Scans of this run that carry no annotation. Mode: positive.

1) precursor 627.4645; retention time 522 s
│ m/z (Th) │ Int. │
│ 115.077 │ 49 │
│ 116.077 │ 4 │
│ 117.095 │ 16 │
│ 173.118 │ 7 │
│ 231.165 │ 5 │
│ 233.183 │ 11 │
│ 253.144 │ 5 │
│ 311.183 │ 14 │
│ 325.196 │ 4 │
│ 329.195 │ 5 │
│ 369.231 │ 8 │
│ 387.243 │ 18 │
│ 389.254 │ 8 │
│ 445.284 │ 14 │
│ 447.298 │ 9 │
│ 480.001 │ 8 │
│ 503.327 │ 5 │
│ 506.341 │ 5 │
│ 541.016 │ 7 │
│ 542.014 │ 10 │
│ 561.371 │ 7 │
│ 563.388 │ 6 │
│ 603.413 │ 5 │
│ 621.432 │ 5 │
│ 624.043 │ 100 │
│ 625.045 │ 14 │

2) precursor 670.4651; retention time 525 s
│ m/z (Th) │ Int. │
│ 117.090 │ 1 │
│ 175.134 │ 1 │
│ 186.128 │ 1 │
│ 233.166 │ 1 │
│ 325.203 │ 1 │
│ 365.143 │ 2 │
│ 366.145 │ 1 │
│ 389.250 │ 1 │
│ 447.301 │ 1 │
│ 505.346 │ 1 │
│ 621.435 │ 1 │
│ 667.408 │ 2 │
│ 667.516 │ 1 │
│ 668.430 │ 1 │
│ 668.510 │ 1 │
│ 670.466 │ 100 │

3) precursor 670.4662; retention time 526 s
│ m/z (Th) │ Int. │
│ 117.092 │ 2 │
│ 175.139 │ 1 │
│ 233.176 │ 1 │
│ 325.203 │ 1 │
│ 331.219 │ 1 │
│ 365.140 │ 2 │
│ 389.259 │ 1 │
│ 447.303 │ 1 │
│ 505.343 │ 1 │
│ 563.388 │ 1 │
│ 621.433 │ 1 │
│ 667.411 │ 1 │
│ 667.458 │ 1 │
│ 667.521 │ 1 │
│ 668.441 │ 1 │
│ 670.468 │ 100 │

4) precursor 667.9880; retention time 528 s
│ m/z (Th) │ Int. │
│ 99.084 │ 19 │
│ 117.093 │ 76 │
│ 157.105 │ 32 │
│ 157.125 │ 23 │
│ 175.136 │ 67 │
│ 176.142 │ 18 │
│ 215.145 │ 25 │
│ 233.177 │ 56 │
│ 244.171 │ 20 │
│ 313.206 │ 37 │
│ 325.203 │ 100 │
│ 365.142 │ 92 │
│ 366.158 │ 20 │
│ 389.262 │ 71 │
│ 407.216 │ 25 │
│ 447.296 │ 41 │
│ 448.310 │ 27 │
│ 505.339 │ 45 │
│ 563.388 │ 30 │
│ 564.384 │ 19 │
│ 621.406 │ 31 │
│ 664.464 │ 24 │
│ 665.458 │ 35 │

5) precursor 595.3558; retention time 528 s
│ m/z (Th) │ Int. │
│ 337.112 │ 3 │
│ 465.218 │ 5 │
│ 537.275 │ 3 │
│ 539.293 │ 9 │
│ 540.298 │ 3 │
│ 541.291 │ 3 │
│ 593.337 │ 19 │
│ 595.355 │ 100 │

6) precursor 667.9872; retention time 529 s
│ m/z (Th) │ Int. │
│ 99.084 │ 11 │
│ 115.077 │ 13 │
│ 117.092 │ 50 │
│ 157.106 │ 20 │
│ 175.136 │ 33 │
│ 233.177 │ 14 │
│ 313.204 │ 23 │
│ 325.202 │ 46 │
│ 326.197 │ 13 │
│ 331.212 │ 19 │
│ 337.108 │ 20 │
│ 365.143 │ 100 │
│ 371.246 │ 13 │
│ 389.262 │ 35 │
│ 407.212 │ 16 │
│ 429.290 │ 18 │
│ 447.305 │ 32 │
│ 505.343 │ 43 │
│ 506.345 │ 17 │
│ 563.384 │ 24 │
│ 564.388 │ 18 │
│ 617.310 │ 11 │
│ 619.417 │ 12 │
│ 621.435 │ 18 │
│ 665.465 │ 17 │
│ 665.508 │ 11 │
│ 666.439 │ 11 │

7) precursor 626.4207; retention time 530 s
│ m/z (Th) │ Int. │
│ 393.973 │ 2 │
│ 394.980 │ 1 │
│ 413.986 │ 1 │
│ 414.988 │ 1 │
│ 415.980 │ 1 │
│ 416.988 │ 2 │
│ 456.989 │ 1 │
│ 476.001 │ 1 │
│ 477.006 │ 2 │
│ 478.003 │ 2 │
│ 479.004 │ 3 │
│ 540.019 │ 2 │
│ 541.015 │ 9 │
│ 542.018 │ 2 │
│ 559.029 │ 3 │
│ 603.424 │ 2 │
│ 622.040 │ 3 │
│ 623.042 │ 100 │
│ 623.380 │ 2 │
│ 624.046 │ 29 │
│ 626.422 │ 19 │

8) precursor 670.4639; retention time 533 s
│ m/z (Th) │ Int. │
│ 117.091 │ 1 │
│ 157.107 │ 1 │
│ 197.012 │ 2 │
│ 215.020 │ 1 │
│ 233.033 │ 1 │
│ 261.112 │ 1 │
│ 271.084 │ 1 │
│ 313.199 │ 1 │
│ 325.203 │ 3 │
│ 326.207 │ 1 │
│ 365.143 │ 5 │
│ 366.145 │ 1 │
│ 407.209 │ 2 │
│ 445.289 │ 2 │
│ 447.299 │ 1 │
│ 459.336 │ 1 │
│ 503.324 │ 1 │
│ 505.352 │ 1 │
│ 667.094 │ 2 │
│ 667.349 │ 1 │
│ 667.426 │ 3 │
│ 668.247 │ 1 │
│ 668.387 │ 2 │
│ 668.420 │ 2 │
│ 670.464 │ 100 │

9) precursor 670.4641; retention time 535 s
│ m/z (Th) │ Int. │
│ 115.075 │ 1 │
│ 117.093 │ 2 │
│ 197.007 │ 2 │
│ 215.019 │ 3 │
│ 225.081 │ 2 │
│ 233.028 │ 2 │
│ 271.091 │ 2 │
│ 325.206 │ 4 │
│ 365.142 │ 10 │
│ 366.138 │ 3 │
│ 389.261 │ 2 │
│ 407.214 │ 3 │
│ 447.302 │ 2 │
│ 563.389 │ 1 │
│ 667.083 │ 2 │
│ 667.422 │ 6 │
│ 667.510 │ 1 │
│ 668.402 │ 3 │
│ 668.960 │ 3 │
│ 670.464 │ 100 │

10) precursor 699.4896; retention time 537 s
│ m/z (Th) │ Int. │
│ 117.093 │ 2 │
│ 157.107 │ 1 │
│ 157.126 │ 1 │
│ 175.134 │ 2 │
│ 186.126 │ 2 │
│ 337.106 │ 1 │
│ 389.253 │ 1 │
│ 447.296 │ 2 │
│ 506.355 │ 1 │
│ 563.389 │ 1 │
│ 621.416 │ 1 │
│ 679.463 │ 1 │
│ 697.458 │ 1 │
│ 699.487 │ 100 │

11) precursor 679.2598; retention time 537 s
│ m/z (Th) │ Int. │
│ 87.046 │ 3 │
│ 99.083 │ 3 │
│ 108.089 │ 5 │
│ 115.075 │ 2 │
│ 117.092 │ 9 │
│ 137.110 │ 2 │
│ 157.126 │ 4 │
│ 175.135 │ 7 │
│ 233.182 │ 1 │
│ 243.104 │ 1 │
│ 337.109 │ 48 │
│ 338.112 │ 10 │
│ 365.141 │ 100 │
│ 366.145 │ 24 │
│ 367.144 │ 2 │
│ 677.415 │ 2 │
│ 677.499 │ 2 │

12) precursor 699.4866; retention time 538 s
│ m/z (Th) │ Int. │
│ 115.076 │ 1 │
│ 117.091 │ 1 │
│ 157.123 │ 1 │
│ 175.135 │ 1 │
│ 233.178 │ 1 │
│ 331.210 │ 1 │
│ 389.256 │ 1 │
│ 447.305 │ 1 │
│ 459.329 │ 1 │
│ 505.341 │ 2 │
│ 506.358 │ 1 │
│ 563.378 │ 1 │
│ 621.425 │ 1 │
│ 679.479 │ 1 │
│ 696.448 │ 1 │
│ 697.469 │ 1 │
│ 697.954 │ 1 │
│ 699.486 │ 100 │

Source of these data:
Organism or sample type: Homo sapiens
MS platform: maXis
Study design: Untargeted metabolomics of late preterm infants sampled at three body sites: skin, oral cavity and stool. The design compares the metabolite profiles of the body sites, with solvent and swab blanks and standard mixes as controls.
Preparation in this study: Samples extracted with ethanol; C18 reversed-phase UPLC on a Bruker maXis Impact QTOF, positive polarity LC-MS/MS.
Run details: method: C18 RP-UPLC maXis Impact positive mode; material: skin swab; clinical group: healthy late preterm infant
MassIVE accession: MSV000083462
